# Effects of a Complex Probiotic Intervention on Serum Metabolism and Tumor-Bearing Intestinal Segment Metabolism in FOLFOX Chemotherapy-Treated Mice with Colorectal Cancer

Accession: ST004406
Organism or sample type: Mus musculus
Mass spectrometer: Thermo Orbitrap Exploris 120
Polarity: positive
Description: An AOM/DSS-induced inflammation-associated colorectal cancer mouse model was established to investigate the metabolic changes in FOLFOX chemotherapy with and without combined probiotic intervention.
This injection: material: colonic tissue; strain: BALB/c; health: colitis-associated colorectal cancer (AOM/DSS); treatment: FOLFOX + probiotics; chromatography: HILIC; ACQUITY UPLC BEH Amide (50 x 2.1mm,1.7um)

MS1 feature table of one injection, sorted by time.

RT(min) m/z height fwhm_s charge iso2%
1.68 527.379 7.6e5 3 1 -
1.68 438.321 7.5e5 6 - -
1.68 779.605 6.0e5 7 1 -
1.68 755.605 5.8e5 6 1 -
1.68 104.992 5.4e5 22 - -
1.68 130.159 4.3e5 58 - -
1.68 84.181 3.3e5 5 - -
1.68 302.063 2.9e5 7 - -
1.68 708.597 2.7e5 11 - -
1.68 111.091 2.7e5 33 - -
1.68 81.045 2.6e5 29 - -
1.68 771.640 2.5e5 5 - -
1.68 242.113 2.1e5 4 - -
1.68 415.291 2.0e5 4 - -
1.68 608.392 1.9e5 16 - -
1.69 81.290 2.1e6 3 - -
1.69 78.398 1.5e6 3 - -
1.69 728.574 1.1e6 8 - -
1.69 745.623 9.6e5 5 - -
1.69 167.048 9.2e5 25 - -
1.69 743.606 7.8e5 5 1 -
1.69 163.050 7.2e5 32 - -
1.69 414.321 5.3e5 5 - -
1.69 739.569 4.3e5 5 2 -
1.69 677.559 3.3e5 3 - -
1.69 126.102 2.9e5 31 - -
1.69 580.360 2.3e5 9 - -
1.70 753.589 2.2e6 7 1 -
1.70 769.561 1.7e6 7 1 26
1.70 264.107 1.6e6 13 - -
1.70 77.951 1.4e6 3 - -
1.70 767.544 1.3e6 6 - -
1.70 436.355 8.4e5 5 1 -
1.70 826.505 4.0e5 7 1 -
1.70 286.089 3.3e5 11 - -
1.70 292.144 3.2e5 2 - -
1.70 206.077 2.8e5 17 - -
1.70 788.540 2.3e5 5 - -
1.70 193.144 2.3e5 27 - -
1.70 125.107 1.9e5 27 - -
1.71 81.066 1.8e6 3 - -
1.71 751.573 1.7e6 6 1 -
1.71 329.149 1.0e6 5 - -
1.71 81.401 9.8e5 5 - -
1.71 81.178 7.3e5 5 - -
1.71 1079.859 5.9e5 4 2 -
1.71 729.074 4.6e5 5 - -
1.71 713.555 3.6e5 5 - -
1.71 434.339 3.2e5 4 - -
1.71 810.531 3.2e5 7 - -
1.71 392.210 2.9e5 5 - -
1.71 81.513 2.4e5 4 - -
1.71 534.392 2.2e5 3 - -
1.72 368.279 1.0e6 6 1 -
1.72 761.634 6.6e5 7 1 -
1.72 152.056 5.2e5 5 - -
1.72 781.549 5.1e5 6 - -
1.72 988.653 4.4e5 5 1 -
1.72 115.086 3.6e5 11 - -
1.72 728.070 3.1e5 4 - -
1.72 182.032 2.9e5 27 - -
1.72 1078.336 2.4e5 5 2 -
1.72 734.040 2.2e5 4 - -
1.72 357.282 2.2e5 5 - -
1.72 79.733 2.1e5 4 - -
1.72 390.263 2.0e5 5 - -
1.72 687.541 1.9e5 5 - -
1.72 1088.348 1.9e5 5 - -
1.73 410.290 2.5e6 5 1 7
1.73 714.560 2.3e6 5 2 -
1.73 722.546 1.6e6 4 2 -
1.73 739.513 1.5e6 6 1 -
1.73 1065.848 1.3e6 4 2 -
1.73 302.214 9.8e5 5 - -
1.73 80.618 9.5e5 5 - -
1.73 726.057 9.3e5 5 - -
1.73 1076.839 8.0e5 3 2 -
1.73 82.393 7.4e5 5 - -
1.73 520.376 6.9e5 5 1 -
1.73 175.895 5.4e5 5 - -
1.73 356.279 5.3e5 9 - -
1.73 1084.823 5.0e5 5 2 -
1.73 716.061 4.8e5 5 - -
1.73 391.777 4.5e5 5 - -
1.73 412.305 4.4e5 5 - -
1.73 1073.832 4.3e5 3 2 -
1.73 80.729 3.9e5 5 - -
1.73 78.510 3.8e5 5 - -
1.73 703.077 3.7e5 5 - -
1.73 371.264 3.3e5 5 - -
1.73 176.018 3.3e5 3 - -
1.73 704.048 3.3e5 5 - -
1.73 82.504 3.1e5 5 - -
1.73 526.431 3.0e5 64 - -
1.73 804.517 2.9e5 5 - -
1.73 194.117 2.9e5 5 - -
1.73 761.521 2.7e5 4 - -
1.73 304.165 2.6e5 7 - -
1.73 1064.838 2.4e5 4 2 -
1.74 723.542 2.2e6 5 1 -
